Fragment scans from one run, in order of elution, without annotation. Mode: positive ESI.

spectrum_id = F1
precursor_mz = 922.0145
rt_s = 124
m/z|norm. int.
185.066|6
212.083|10
217.102|7
301.141|5
303.047|5
321.047|6
425.043|6
538.959|8
622.041|14
623.037|6
671.860|7
681.957|6
789.972|9
922.005|100

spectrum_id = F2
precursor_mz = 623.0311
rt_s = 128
m/z|norm. int.
289.942|7
331.955|11
351.959|7
353.955|7
393.970|25
413.978|13
415.974|16
455.988|21
475.993|22
477.989|39
540.006|100
541.010|12
558.016|34
623.032|96

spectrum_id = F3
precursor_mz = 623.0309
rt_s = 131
m/z|norm. int.
287.946|6
331.954|12
351.960|8
393.970|22
413.976|16
415.971|14
455.986|20
457.984|7
475.993|21
477.988|38
540.005|100
541.008|11
558.016|32
623.029|97

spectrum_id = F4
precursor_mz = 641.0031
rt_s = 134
m/z|norm. int.
129.053|9
259.087|12
263.142|16
271.121|9
378.772|8
383.937|10
404.889|11
457.909|9
602.029|100
603.030|9
630.995|7
641.005|16

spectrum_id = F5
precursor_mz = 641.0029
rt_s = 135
m/z|norm. int.
367.004|10
372.197|8
372.903|9
390.752|10
405.017|14
443.129|8
456.003|10
456.978|9
499.077|10
518.015|9
582.017|19
585.752|9
602.021|100
603.024|14

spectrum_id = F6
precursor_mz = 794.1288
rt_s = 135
m/z|norm. int.
144.082|100
145.087|9
173.110|66
174.111|17
175.120|2
189.008|2
337.177|2
435.139|3
478.006|2
539.994|4
602.022|3
622.033|15
623.043|5
624.037|3

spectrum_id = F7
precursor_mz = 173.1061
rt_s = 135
m/z|norm. int.
111.992|4
128.057|7
132.069|4
138.954|5
143.077|10
144.048|22
144.082|100
145.057|7
145.089|11
153.066|5
155.065|6
160.075|7

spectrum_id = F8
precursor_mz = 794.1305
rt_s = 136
m/z|norm. int.
144.058|18
144.085|100
145.059|3
145.087|7
173.111|47
174.109|9
621.980|5
622.071|12
622.946|3
623.067|3

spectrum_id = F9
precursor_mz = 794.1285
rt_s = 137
m/z|norm. int.
144.080|100
145.084|10
173.107|44
174.112|3
622.027|14

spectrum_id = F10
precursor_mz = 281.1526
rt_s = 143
m/z|norm. int.
95.083|6
119.048|17
120.987|4
136.073|100
137.078|16
149.124|4
163.037|4
164.069|4
178.124|4
183.110|4
186.068|4
202.049|4
250.915|4
279.093|4

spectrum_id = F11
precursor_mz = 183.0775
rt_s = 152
m/z|norm. int.
109.078|10
119.000|14
131.972|11
135.048|10
137.013|20
145.015|18
155.024|12
159.968|9
161.014|22
161.063|38
162.065|11
163.027|82
179.018|10
181.037|100

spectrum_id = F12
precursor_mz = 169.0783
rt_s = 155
m/z|norm. int.
115.053|18
116.056|2
140.047|1
141.055|1
142.064|6
143.067|1
169.075|100

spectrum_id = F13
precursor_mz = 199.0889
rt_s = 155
m/z|norm. int.
154.063|50
155.065|8
174.974|4
175.072|2
180.066|5
181.074|100
182.077|17
192.985|2

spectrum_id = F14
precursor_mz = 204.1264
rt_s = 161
m/z|norm. int.
98.963|7
117.072|7
119.033|11
120.034|8
121.049|6
136.054|100
137.052|8
137.074|20
144.073|9
146.068|6
155.056|6
155.077|6
156.172|10
189.049|6

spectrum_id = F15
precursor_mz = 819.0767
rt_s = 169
m/z|norm. int.
194.077|5
198.052|100
199.057|8
217.034|7
260.083|6
285.012|7
350.785|5
444.971|6
481.063|6
531.259|5
544.139|7
571.922|6
644.017|85
645.014|19

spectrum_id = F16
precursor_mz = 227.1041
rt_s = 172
m/z|norm. int.
119.000|15
137.012|11
139.051|7
145.017|17
161.064|13
163.028|43
181.037|44
183.080|10
189.041|30
204.051|8
205.091|11
207.055|100
225.064|27
227.102|23

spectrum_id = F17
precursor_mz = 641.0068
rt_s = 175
m/z|norm. int.
252.072|12
263.079|13
279.041|13
309.133|12
444.978|10
456.027|11
488.043|10
516.177|10
518.918|11
582.005|15
602.030|100
602.859|10
603.035|16
616.765|12

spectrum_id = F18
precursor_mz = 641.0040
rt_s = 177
m/z|norm. int.
239.116|15
339.012|15
346.986|13
359.169|13
379.087|13
407.178|15
435.974|12
453.941|16
458.942|23
459.977|17
517.996|31
602.020|100
603.020|17
622.042|12

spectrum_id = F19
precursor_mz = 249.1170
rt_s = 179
m/z|norm. int.
144.079|14
161.065|51
163.028|18
174.073|17
181.037|70
183.076|26
189.049|31
205.094|30
207.021|18
207.054|100
225.066|22
227.107|49
233.070|79
249.114|78

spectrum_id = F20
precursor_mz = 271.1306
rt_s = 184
m/z|norm. int.
161.066|17
176.069|7
181.032|18
189.041|14
205.090|16
207.052|66
225.062|12
225.099|7
227.103|27
233.069|43
249.120|23
251.079|100
259.089|7
271.131|60

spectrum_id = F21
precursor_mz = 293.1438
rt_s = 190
m/z|norm. int.
105.070|34
144.080|31
160.086|31
192.110|20
193.066|20
201.016|21
207.058|73
215.056|20
233.068|60
240.112|35
251.079|100
271.132|36
277.091|51
293.141|85

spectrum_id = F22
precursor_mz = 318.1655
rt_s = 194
m/z|norm. int.
115.998|81
156.040|64
158.064|50
165.022|49
177.118|75
187.050|54
207.041|61
213.100|50
230.097|70
240.064|58
241.098|49
252.083|52
279.111|64
315.678|100

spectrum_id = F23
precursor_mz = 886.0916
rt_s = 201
m/z|norm. int.
218.057|4
265.067|100
266.074|17
268.175|4
287.047|4
294.134|4
327.151|4
378.129|3
480.522|4
488.077|3
607.204|3
637.204|4
644.016|46
645.003|5

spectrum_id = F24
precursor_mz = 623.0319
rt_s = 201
m/z|norm. int.
289.941|8
331.954|12
351.960|9
393.970|24
413.976|15
415.973|15
455.987|19
457.982|7
475.995|22
477.989|38
540.005|100
541.008|12
558.017|33
623.032|86

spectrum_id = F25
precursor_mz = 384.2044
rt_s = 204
m/z|norm. int.
133.087|18
177.016|7
177.108|9
178.117|7
188.070|16
193.099|14
213.132|8
217.103|11
251.082|10
277.091|9
329.128|7
356.080|8
381.197|11
384.203|100

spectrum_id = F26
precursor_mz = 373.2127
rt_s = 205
m/z|norm. int.
133.085|61
135.091|28
144.080|39
172.078|42
177.108|100
178.111|19
211.110|22
224.100|18
246.927|22
261.134|26
288.934|19
303.137|22
326.656|21
332.945|22

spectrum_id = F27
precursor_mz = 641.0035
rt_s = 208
m/z|norm. int.
127.038|10
157.081|9
205.056|9
258.162|11
277.048|9
315.018|10
321.150|13
334.127|14
337.215|12
584.036|10
602.022|100
603.028|9
622.025|15
639.309|18

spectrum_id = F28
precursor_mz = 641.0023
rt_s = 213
m/z|norm. int.
176.073|24
191.026|14
230.076|16
233.129|14
243.000|17
272.107|16
274.070|14
461.924|15
504.071|19
540.002|15
602.026|100
603.029|33
622.025|36
639.303|16

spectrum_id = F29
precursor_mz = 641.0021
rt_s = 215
m/z|norm. int.
181.093|15
193.129|15
253.050|15
337.098|16
347.150|16
372.003|15
388.141|15
435.207|15
473.195|16
540.017|19
602.018|100
603.030|43
619.921|16
641.002|19

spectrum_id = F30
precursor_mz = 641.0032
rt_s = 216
m/z|norm. int.
161.072|15
162.051|9
212.956|13
270.999|10
288.935|13
323.193|12
379.133|10
397.961|10
401.043|11
426.213|10
579.084|10
598.317|12
602.021|100
639.366|11

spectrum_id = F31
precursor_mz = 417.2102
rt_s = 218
m/z|norm. int.
144.076|6
146.057|7
147.104|5
149.992|7
151.107|5
152.073|7
188.071|7
212.122|6
217.035|6
237.103|6
275.093|6
275.209|5
318.997|6
417.209|100

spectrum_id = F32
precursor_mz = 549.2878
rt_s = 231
m/z|norm. int.
96.041|7
180.149|6
259.177|9
260.106|9
260.859|7
312.946|7
341.080|6
365.165|7
391.981|6
395.193|8
457.234|6
505.362|8
529.246|6
549.294|100

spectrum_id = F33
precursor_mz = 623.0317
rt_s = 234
m/z|norm. int.
289.942|7
331.955|12
351.960|8
393.971|22
413.978|15
415.973|13
455.988|22
457.985|6
475.995|25
477.990|40
540.008|100
541.010|12
558.019|31
623.032|84

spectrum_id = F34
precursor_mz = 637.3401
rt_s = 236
m/z|norm. int.
151.040|5
164.074|5
173.023|6
178.000|5
275.019|5
287.965|5
299.173|5
319.083|4
406.162|5
420.141|5
523.422|5
602.035|7
622.028|6
637.339|100

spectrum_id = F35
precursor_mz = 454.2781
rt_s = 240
m/z|norm. int.
142.047|27
227.084|6
278.133|7
318.173|6
335.219|21
336.176|15
353.233|29
354.241|6
383.184|6
392.274|57
393.278|16
418.252|16
436.265|26
454.277|100

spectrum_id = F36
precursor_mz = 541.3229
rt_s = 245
m/z|norm. int.
144.086|9
194.058|6
197.116|8
215.126|100
216.130|16
232.086|6
259.157|15
280.135|8
303.184|5
390.222|6
396.189|6
404.802|6
461.013|6
538.257|6

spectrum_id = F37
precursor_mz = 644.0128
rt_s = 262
m/z|norm. int.
139.112|9
160.078|6
199.098|6
211.134|8
229.144|100
230.154|14
273.172|17
317.199|5
343.225|6
352.221|5
354.125|6
354.233|6
602.026|12
644.013|16

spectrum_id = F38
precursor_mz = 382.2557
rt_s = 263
m/z|norm. int.
137.139|5
144.080|8
163.141|5
179.151|5
187.131|5
198.148|5
220.121|4
239.174|6
278.208|14
296.221|5
297.202|30
364.252|5
380.242|22
382.254|100

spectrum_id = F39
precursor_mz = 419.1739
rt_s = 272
m/z|norm. int.
102.055|9
106.054|13
129.067|7
144.082|13
145.084|8
146.060|51
156.086|8
159.075|10
164.071|7
188.071|65
232.111|100
233.113|20
319.184|8
364.282|8

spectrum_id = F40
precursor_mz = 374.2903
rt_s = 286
m/z|norm. int.
95.085|14
136.123|5
143.074|7
144.080|100
145.084|9
147.119|7
165.121|4
231.016|5
232.115|53
233.121|11
264.155|4
329.065|4
345.976|6
347.131|5

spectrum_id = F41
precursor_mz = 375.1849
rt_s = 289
m/z|norm. int.
115.055|2
115.072|3
117.070|5
134.097|2
139.985|2
144.080|100
145.082|22
206.020|2
232.111|53
233.116|6
292.158|2
312.162|3
313.163|2
336.149|2

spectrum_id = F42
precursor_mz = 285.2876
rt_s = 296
m/z|norm. int.
109.101|4
167.020|2
177.044|3
183.172|2
186.088|11
191.020|2
191.110|2
200.109|3
224.076|2
227.051|2
240.232|100
241.233|14
242.158|3
262.057|3

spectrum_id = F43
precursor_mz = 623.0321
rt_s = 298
m/z|norm. int.
289.944|9
331.954|14
351.960|9
393.970|24
413.976|18
415.973|18
455.987|19
457.984|7
475.993|24
477.989|38
540.007|100
541.010|12
558.016|35
623.032|91

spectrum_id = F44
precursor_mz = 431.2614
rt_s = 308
m/z|norm. int.
97.070|3
137.045|21
138.049|5
145.085|3
151.083|4
156.074|4
176.077|4
190.961|3
194.015|4
194.116|4
374.227|4
386.232|4
429.195|4
431.261|100

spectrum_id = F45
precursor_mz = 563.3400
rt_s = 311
m/z|norm. int.
117.101|1
135.011|1
144.078|1
150.055|1
223.133|2
250.940|1
252.121|1
312.102|1
323.258|13
324.262|5
408.177|1
419.219|3
561.356|1
563.337|100

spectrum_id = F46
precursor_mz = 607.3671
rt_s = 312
m/z|norm. int.
97.990|1
109.070|1
140.118|1
143.109|1
145.046|1
164.112|1
177.106|1
188.085|1
286.140|1
323.257|18
324.261|4
325.268|1
461.015|1
607.367|100

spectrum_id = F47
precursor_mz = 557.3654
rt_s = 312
m/z|norm. int.
137.136|2
171.138|20
172.141|7
188.143|2
191.022|2
203.077|2
218.107|2
245.014|2
288.157|2
292.954|2
342.209|2
395.179|2
482.963|2
557.365|100

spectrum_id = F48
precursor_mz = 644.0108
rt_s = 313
m/z|norm. int.
111.116|8
171.136|100
172.143|9
306.242|5
307.248|5
323.258|50
324.260|19
331.172|6
380.193|6
414.161|5
439.146|5
464.845|5
602.020|14
644.012|18

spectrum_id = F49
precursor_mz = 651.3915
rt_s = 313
m/z|norm. int.
131.096|3
137.042|2
139.111|2
145.101|2
151.146|4
171.136|3
173.136|3
323.257|100
324.263|25
325.271|5
326.264|3
355.016|3
648.432|3
651.392|88

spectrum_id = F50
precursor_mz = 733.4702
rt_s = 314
m/z|norm. int.
114.067|1
133.085|2
171.138|9
176.881|1
260.135|1
306.256|1
323.259|10
324.261|3
340.117|1
415.413|1
455.284|1
457.346|1
731.459|1
733.471|100

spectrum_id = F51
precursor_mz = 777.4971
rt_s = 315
m/z|norm. int.
95.084|1
115.086|1
164.153|1
171.136|2
208.142|1
215.037|1
226.118|2
245.143|1
309.075|1
323.259|12
324.257|5
328.930|1
409.274|1
777.497|100

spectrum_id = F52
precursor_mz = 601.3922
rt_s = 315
m/z|norm. int.
129.066|3
156.083|4
158.059|3
171.134|4
205.040|3
208.987|3
224.062|3
244.126|3
257.058|3
323.260|20
360.149|3
599.322|3
599.374|4
601.393|100

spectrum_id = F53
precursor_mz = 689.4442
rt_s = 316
m/z|norm. int.
142.936|1
158.911|1
197.149|1
261.013|1
307.263|1
323.260|16
324.258|3
325.263|1
391.165|1
442.676|1
463.150|1
540.000|2
687.420|4
689.444|100

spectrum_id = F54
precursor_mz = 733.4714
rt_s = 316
m/z|norm. int.
95.047|1
130.066|1
216.063|1
252.880|1
261.224|1
277.106|1
323.253|6
324.262|2
325.256|2
339.020|1
622.021|1
730.435|1
731.451|3
733.471|100

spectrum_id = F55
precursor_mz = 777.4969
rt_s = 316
m/z|norm. int.
115.084|1
133.971|1
171.137|1
185.107|1
277.211|1
323.258|7
324.255|3
325.271|1
339.212|1
446.120|1
487.530|1
622.023|1
775.486|3
777.495|100

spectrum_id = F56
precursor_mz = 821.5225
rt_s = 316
m/z|norm. int.
164.922|4
208.123|2
292.896|3
323.260|20
421.154|2
425.208|3
471.108|3
488.272|2
536.166|2
548.379|3
591.259|2
594.977|3
819.511|2
821.523|100

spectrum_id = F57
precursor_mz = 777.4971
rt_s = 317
m/z|norm. int.
162.972|1
177.088|1
177.114|1
190.122|1
207.119|1
323.255|11
324.271|3
372.207|1
396.202|2
396.266|2
754.030|1
775.486|2
775.540|1
777.498|100

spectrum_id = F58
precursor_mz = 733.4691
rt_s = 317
m/z|norm. int.
145.103|3
187.086|3
214.112|3
320.188|2
323.257|18
324.267|2
399.077|3
500.169|3
578.806|3
604.298|3
632.236|3
636.832|2
731.459|16
733.466|100

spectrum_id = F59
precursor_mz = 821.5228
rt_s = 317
m/z|norm. int.
164.918|3
274.886|3
281.257|2
292.895|4
321.239|2
323.262|14
324.262|9
325.269|3
343.224|3
418.258|3
425.194|3
426.198|4
644.014|3
821.524|100

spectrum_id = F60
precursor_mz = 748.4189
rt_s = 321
m/z|norm. int.
115.083|17
136.076|62
198.123|11
226.117|100
281.145|20
356.284|10
384.280|16
389.181|20
394.160|10
409.214|11
489.233|20
506.261|50
507.264|14
607.299|16

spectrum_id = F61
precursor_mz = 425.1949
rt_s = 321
m/z|norm. int.
130.063|10
137.046|34
142.937|100
149.046|6
160.946|12
177.046|6
194.033|7
221.917|7
241.999|6
260.104|8
333.107|6
349.083|7
380.180|6
404.072|6

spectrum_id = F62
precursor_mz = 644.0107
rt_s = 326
m/z|norm. int.
142.939|36
177.011|30
247.120|32
277.212|31
298.183|35
313.119|31
324.264|40
331.172|32
347.171|30
374.053|39
495.850|32
525.375|59
526.384|60
644.016|100

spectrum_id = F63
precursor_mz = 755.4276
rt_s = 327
m/z|norm. int.
115.086|23
136.074|29
226.118|83
254.241|16
295.164|92
309.178|17
344.159|16
389.189|30
398.293|15
503.248|28
520.276|100
521.292|30
534.292|28
607.304|38

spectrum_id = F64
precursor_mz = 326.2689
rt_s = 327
m/z|norm. int.
135.117|5
166.125|4
167.059|18
177.166|5
185.071|100
186.076|18
213.065|43
214.068|12
225.061|5
261.223|4
262.137|5
280.143|30
281.150|9
289.074|5

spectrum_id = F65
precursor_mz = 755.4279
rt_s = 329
m/z|norm. int.
115.086|20
136.075|52
198.121|12
226.119|100
281.149|38
295.166|39
389.180|22
398.291|15
489.235|19
506.262|64
507.260|14
520.276|33
521.282|13
607.305|21

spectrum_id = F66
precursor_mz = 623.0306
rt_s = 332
m/z|norm. int.
289.942|8
331.955|11
351.959|11
393.970|24
413.975|15
415.972|15
455.986|21
457.983|6
475.994|28
477.989|42
540.005|100
541.011|11
558.015|34
623.031|84

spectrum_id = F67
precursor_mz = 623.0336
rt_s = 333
m/z|norm. int.
289.945|9
331.954|12
351.961|9
393.970|24
413.977|17
415.973|16
455.988|21
457.983|8
475.993|25
477.988|39
540.005|100
541.008|10
558.015|33
623.030|75

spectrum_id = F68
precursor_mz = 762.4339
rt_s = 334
m/z|norm. int.
115.085|16
132.098|11
136.076|37
226.119|97
227.121|11
268.264|12
295.164|56
389.182|16
398.288|21
503.248|17
520.274|100
521.276|30
534.293|12
607.308|41

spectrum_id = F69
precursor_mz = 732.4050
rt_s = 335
m/z|norm. int.
115.085|42
133.084|20
136.077|36
198.120|21
226.119|100
254.248|27
323.267|29
324.269|20
356.278|20
384.270|33
432.225|26
498.356|24
515.258|36
516.259|25

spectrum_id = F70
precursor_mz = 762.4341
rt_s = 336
m/z|norm. int.
115.086|29
136.074|43
146.118|12
226.119|85
295.164|52
309.181|25
389.182|26
398.290|17
503.252|22
520.276|100
521.277|25
534.290|29
607.308|36
608.314|17

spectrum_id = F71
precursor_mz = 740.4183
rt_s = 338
m/z|norm. int.
102.055|10
115.090|18
136.075|27
198.128|16
226.118|100
235.143|12
281.151|10
323.260|14
356.278|10
389.177|12
425.194|12
506.261|46
607.309|22
730.445|10

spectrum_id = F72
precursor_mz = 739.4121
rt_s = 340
m/z|norm. int.
115.082|23
136.076|70
198.123|19
203.105|17
226.115|100
231.100|20
249.164|20
281.144|13
356.276|20
366.274|13
384.276|35
479.222|15
498.347|13
506.260|16

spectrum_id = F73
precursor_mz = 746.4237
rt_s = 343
m/z|norm. int.
102.053|11
115.085|35
136.075|31
198.123|22
226.117|100
231.098|18
254.249|20
295.162|23
356.280|17
384.273|35
385.274|15
389.182|23
520.274|43
607.320|12

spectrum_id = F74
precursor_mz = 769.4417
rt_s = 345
m/z|norm. int.
115.086|16
136.075|29
146.117|36
226.119|62
227.123|11
309.181|59
310.184|11
389.182|15
398.291|11
517.266|19
534.290|100
535.296|29
607.309|36
608.315|11

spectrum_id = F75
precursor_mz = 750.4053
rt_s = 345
m/z|norm. int.
102.057|26
115.089|78
136.076|63
198.121|28
226.119|100
227.123|35
295.168|27
368.280|22
389.190|17
398.288|18
506.261|31
520.275|33
521.283|18
750.406|18

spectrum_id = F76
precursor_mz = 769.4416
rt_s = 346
m/z|norm. int.
115.086|19
136.075|38
146.116|37
226.118|75
309.180|79
310.186|12
389.181|21
398.289|15
493.226|12
517.267|21
534.291|100
535.296|27
607.310|33
608.310|12

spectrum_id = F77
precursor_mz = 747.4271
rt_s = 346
m/z|norm. int.
115.086|29
136.074|38
226.118|100
227.123|21
231.099|12
281.150|27
295.165|13
356.277|12
384.278|16
389.182|19
506.262|43
507.259|11
520.275|21
607.310|28

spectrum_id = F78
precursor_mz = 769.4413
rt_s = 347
m/z|norm. int.
115.086|27
136.074|54
146.117|36
198.123|13
226.118|90
309.182|90
310.187|15
389.185|19
398.288|23
517.263|20
534.292|100
535.297|28
607.308|38
608.314|13

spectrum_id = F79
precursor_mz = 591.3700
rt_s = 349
m/z|norm. int.
115.093|2
131.047|2
199.173|3
219.159|2
280.045|4
298.058|2
334.149|2
340.066|3
359.142|2
419.221|2
426.217|2
545.236|2
563.251|4
591.370|100

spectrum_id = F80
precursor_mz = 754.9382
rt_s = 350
m/z|norm. int.
115.086|17
136.075|50
146.119|11
226.117|87
227.121|18
295.164|47
309.177|13
389.183|17
503.254|17
520.275|100
521.274|25
534.289|18
607.312|30
608.306|13

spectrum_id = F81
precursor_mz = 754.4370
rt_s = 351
m/z|norm. int.
115.086|38
136.074|70
198.123|18
226.118|100
227.120|16
295.165|44
309.182|14
389.185|15
503.253|20
520.278|99
521.282|26
534.294|29
607.309|42
608.316|13

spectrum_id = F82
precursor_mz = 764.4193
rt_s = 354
m/z|norm. int.
102.051|34
115.086|83
136.077|27
226.119|100
231.097|18
244.131|20
268.263|55
370.297|50
389.184|18
398.292|82
534.348|38
557.273|19
565.771|18
764.426|48

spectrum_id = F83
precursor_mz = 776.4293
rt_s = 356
m/z|norm. int.
115.084|17
136.075|21
146.116|16
173.092|17
198.123|25
226.118|100
295.163|16
309.182|24
384.274|14
389.177|25
520.273|23
526.340|14
534.295|29
535.301|16

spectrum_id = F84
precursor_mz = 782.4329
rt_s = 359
m/z|norm. int.
115.088|19
136.075|26
149.129|13
173.093|52
198.122|16
199.129|15
226.118|100
247.104|12
268.260|27
309.177|15
398.300|13
523.271|15
534.290|11
723.962|13

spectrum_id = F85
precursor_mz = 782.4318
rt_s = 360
m/z|norm. int.
115.092|13
132.098|12
173.092|52
174.095|11
198.128|19
226.120|100
231.095|13
295.163|34
309.172|13
310.177|12
389.185|13
398.291|12
520.276|12
534.289|12

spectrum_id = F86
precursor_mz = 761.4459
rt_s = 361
m/z|norm. int.
115.086|20
136.075|51
146.117|24
198.124|13
226.119|100
309.181|57
361.188|11
382.295|14
389.182|19
493.223|11
517.264|15
534.291|90
535.295|28
607.305|32

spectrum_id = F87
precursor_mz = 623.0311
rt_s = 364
m/z|norm. int.
289.943|8
329.956|6
331.954|12
351.961|10
393.970|25
413.978|14
415.974|14
455.986|19
475.993|23
477.989|37
540.006|100
541.007|12
558.016|36
623.033|97

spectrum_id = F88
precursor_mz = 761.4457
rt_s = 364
m/z|norm. int.
115.085|66
136.074|65
146.114|48
198.120|36
226.117|100
254.244|27
267.134|38
309.178|71
310.187|32
381.206|20
382.292|21
534.289|77
535.288|20
607.307|29

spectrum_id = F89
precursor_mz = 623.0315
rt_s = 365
m/z|norm. int.
289.944|9
331.955|9
351.959|11
393.970|23
413.976|15
415.970|13
455.987|21
475.993|21
477.989|35
540.006|100
541.009|9
558.018|34
621.416|7
623.031|93

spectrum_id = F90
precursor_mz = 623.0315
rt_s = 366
m/z|norm. int.
289.943|8
331.953|14
351.958|10
393.972|27
413.977|17
415.974|15
455.988|19
457.982|7
475.994|26
477.989|40
540.005|100
541.009|12
558.016|31
623.031|79

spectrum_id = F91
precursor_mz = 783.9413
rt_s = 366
m/z|norm. int.
136.075|65
146.114|44
198.119|23
226.120|66
268.261|26
278.148|22
309.182|78
310.182|33
370.298|36
398.288|100
517.265|26
534.292|82
535.295|33
540.366|37

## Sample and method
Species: Actinomycetes
Preparation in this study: Actinomycete culture extracts (ethyl acetate, DCM/MeOH and other fractions); UltiMate 3000 UPLC with Bruker Maxis Q-TOF, ESI.
Dataset: T ISH SEVEN STRAIN MODELLING
